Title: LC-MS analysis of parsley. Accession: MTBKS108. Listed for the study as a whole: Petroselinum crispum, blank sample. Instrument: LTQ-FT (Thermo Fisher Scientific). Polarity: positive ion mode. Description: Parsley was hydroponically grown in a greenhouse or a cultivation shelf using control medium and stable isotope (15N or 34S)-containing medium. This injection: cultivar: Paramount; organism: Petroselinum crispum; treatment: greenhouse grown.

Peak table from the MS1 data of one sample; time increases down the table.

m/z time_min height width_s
478.283 79.63 2.9e4 20
467.363 80.48 8.5e4 18
482.324 80.92 2.9e4 21
327.232 80.99 2.8e4 8
497.311 81.06 1.2e5 21
353.268 81.09 8.4e4 21
515.321 81.09 6.0e4 19
327.232 81.13 4.2e4 15
432.226 81.23 4.0e4 21
672.416 81.30 7.9e4 21
183.086 81.34 2.8e4 149
200.201 81.34 2.6e4 9
655.390 81.34 2.6e4 21
476.252 81.37 1.1e5 19
183.086 81.87 2.7e4 24
520.328 81.91 6.3e4 26
1039.674 81.91 5.9e4 14
183.086 82.04 2.7e4 31
204.101 82.17 2.9e4 8
193.086 82.17 2.6e4 16
526.192 82.17 2.6e4 12
327.271 82.20 2.7e4 71
376.288 82.20 2.6e4 52
204.102 82.24 4.6e4 19
193.086 82.24 3.4e4 24
517.185 82.31 9.7e4 18
784.430 82.31 6.7e4 41
204.102 82.31 5.0e4 10
193.086 82.34 4.7e4 18
728.270 82.38 2.7e4 22
785.433 82.41 3.0e4 49
341.251 82.41 2.8e4 44
246.185 82.53 5.4e4 14
183.086 82.71 2.7e4 35
288.123 82.96 4.1e4 24
183.086 82.96 2.6e4 34
271.096 82.99 1.0e5 20
455.240 83.02 6.1e4 29
882.537 83.05 4.6e4 20
433.251 83.05 2.6e4 28
